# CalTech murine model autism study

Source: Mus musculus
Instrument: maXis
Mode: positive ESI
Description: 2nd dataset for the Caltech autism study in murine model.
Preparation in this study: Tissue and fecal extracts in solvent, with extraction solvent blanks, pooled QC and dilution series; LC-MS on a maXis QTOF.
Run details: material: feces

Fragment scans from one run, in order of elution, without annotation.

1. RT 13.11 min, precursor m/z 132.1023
       m/z   Relative
    86.098         72
    97.008         21
   106.012         29
   109.021         86
   111.022         21
   112.017         52
   115.966         47
   120.021         37
   121.965         56
   132.100        100

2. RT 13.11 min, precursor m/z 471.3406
       m/z   Relative
   104.993          9
   119.009          4
   349.981          3
   391.299          4
   404.196          4
   411.321          5
   413.771          3
   442.326          4
   469.765          4
   471.339        100

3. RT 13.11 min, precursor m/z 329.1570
       m/z   Relative
   117.961         10
   158.961          9
   217.105         16
   217.890          8
   263.890         10
   270.928         12
   283.146         10
   304.891          9
   310.304         11
   329.158        100

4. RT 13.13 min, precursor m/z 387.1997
       m/z   Relative
    90.977         10
   127.041          6
   283.153          7
   300.971          7
   318.972          8
   330.334          5
   341.183         18
   385.252         23
   385.284         15
   387.197        100

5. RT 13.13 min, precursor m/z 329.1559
       m/z   Relative
   123.126         17
   162.906         15
   235.895         21
   245.877         14
   253.905         14
   262.919         15
   263.891         20
   281.896         17
   286.905         19
   329.158        100

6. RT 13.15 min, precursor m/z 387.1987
       m/z   Relative
   111.041          5
   248.934          5
   339.295          6
   339.357          5
   341.193          7
   371.240          6
   384.256         10
   385.174          5
   385.255         38
   387.198        100

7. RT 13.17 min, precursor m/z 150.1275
       m/z   Relative
   116.974          7
   133.076         11
   150.129        100

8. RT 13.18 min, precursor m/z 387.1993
       m/z   Relative
    90.979          6
   161.965          5
   167.030          5
   319.214          5
   339.347          4
   341.203         14
   367.064          4
   385.255         51
   385.295         20
   387.198        100

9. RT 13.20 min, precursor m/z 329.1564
       m/z   Relative
   155.105          9
   158.958         13
   205.876          9
   213.882         10
   231.891          8
   263.884         16
   266.234          9
   283.158         20
   305.193          8
   329.156        100

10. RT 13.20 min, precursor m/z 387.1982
       m/z   Relative
   173.014          8
   180.000          7
   228.100          8
   264.016          6
   285.158          6
   339.242          7
   341.193          7
   369.992          7
   385.264         60
   387.200        100

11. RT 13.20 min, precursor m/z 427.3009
       m/z   Relative
   101.058          8
   165.088         23
   189.126          9
   320.779          8
   351.249          8
   424.508         13
   425.071          8
   425.280          8
   425.452          8
   427.301        100

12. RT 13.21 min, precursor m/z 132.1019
       m/z   Relative
    86.098        100
    88.005         25
    97.009         61
    98.006         22
   111.023         82
   115.962         48
   118.024         26
   120.027         58
   124.964         24
   132.104         82

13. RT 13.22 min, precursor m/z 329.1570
       m/z   Relative
    90.980         18
   115.960         16
   191.024         15
   235.893         17
   262.888         22
   263.890         17
   263.980         24
   307.693         19
   311.299         16
   329.158        100

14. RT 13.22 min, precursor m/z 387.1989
       m/z   Relative
   115.964          8
   205.967          9
   214.033          7
   216.922          6
   243.071          7
   303.253         11
   341.193         16
   342.779          7
   385.257         47
   387.198        100

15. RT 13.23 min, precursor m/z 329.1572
       m/z   Relative
   123.043         14
   192.071         12
   235.897         13
   261.897         10
   262.888         10
   263.893         13
   265.901         13
   280.902         11
   283.152         15
   329.153        100

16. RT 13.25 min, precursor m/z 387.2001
       m/z   Relative
    80.948          7
   123.045          6
   124.087          6
   339.337          7
   341.190         10
   369.181          9
   385.137          6
   385.206         20
   385.258         40
   387.196        100

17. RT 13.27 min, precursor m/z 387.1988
       m/z   Relative
    86.096          8
   117.979         12
   149.018          7
   237.114          7
   251.143          8
   302.783          7
   339.347         10
   341.196          8
   385.020          8
   385.253        100

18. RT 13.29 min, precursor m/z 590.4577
       m/z   Relative
   294.110         11
   308.126         25
   364.195          9
   392.223          8
   406.239         13
   587.547         73
   588.386          9
   588.505          7
   588.553         39
   590.454        100

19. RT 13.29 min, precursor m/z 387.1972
       m/z   Relative
    80.949          5
   150.087          7
   235.999          5
   289.045          5
   309.051          5
   329.206          5
   341.188         18
   385.256         36
   385.291         16
   387.196        100

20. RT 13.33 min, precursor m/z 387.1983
       m/z   Relative
   203.129          7
   240.269          5
   283.144          6
   295.189          7
   339.348          9
   340.359          8
   341.191          8
   385.228         16
   385.256         44
   387.200        100

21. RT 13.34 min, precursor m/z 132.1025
       m/z   Relative
    86.080         19
    86.098         82
    88.999         13
   106.013         19
   107.009         24
   115.965         38
   118.026         26
   121.965         60
   132.103        100

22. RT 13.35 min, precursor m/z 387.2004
       m/z   Relative
    80.947          4
   337.384          5
   341.185          6
   350.204          6
   353.230          5
   373.389          5
   384.208          4
   385.228         17
   385.256         38
   387.200        100

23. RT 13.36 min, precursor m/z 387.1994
       m/z   Relative
    82.927          6
   101.069          5
   254.983          5
   316.383          8
   341.191          9
   381.826          4
   385.177          5
   385.224         13
   385.260         25
   387.200        100

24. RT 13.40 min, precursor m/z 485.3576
       m/z   Relative
   119.007         25
   133.023         17
   199.003         10
   242.280         10
   283.007          8
   292.233         12
   394.286         13
   411.323         18
   482.378         10
   485.357        100

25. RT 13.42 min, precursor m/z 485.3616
       m/z   Relative
   119.007         14
   203.120          8
   320.207          6
   411.325         12
   444.328          8
   460.435          8
   465.468          8
   476.789          7
   482.415          6
   485.357        100

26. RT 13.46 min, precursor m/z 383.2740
       m/z   Relative
    95.086         12
   119.083         11
   187.980          8
   258.150          8
   321.320         12
   338.096          7
   338.341          9
   341.213         11
   361.422         11
   383.277        100

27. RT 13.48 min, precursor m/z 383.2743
       m/z   Relative
   131.084          5
   149.022          6
   175.145          7
   203.136          5
   283.286          5
   321.309          5
   338.336          7
   341.199          5
   381.178          8
   383.277        100

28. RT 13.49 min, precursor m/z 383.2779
       m/z   Relative
   123.119          8
   125.134          7
   173.135          7
   202.869          6
   338.239          6
   338.342         12
   354.212          6
   381.191         13
   381.283          9
   383.278        100

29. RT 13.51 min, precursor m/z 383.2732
       m/z   Relative
    97.065          7
   135.119          9
   149.143         10
   173.131          9
   179.068          8
   338.368          7
   373.213          8
   381.242         13
   381.297          7
   383.278        100

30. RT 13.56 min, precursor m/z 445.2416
       m/z   Relative
   118.971          6
   168.990          7
   260.123          8
   292.233          6
   399.232         28
   416.805          6
   443.292         18
   443.338         44
   443.699          7
   445.240        100
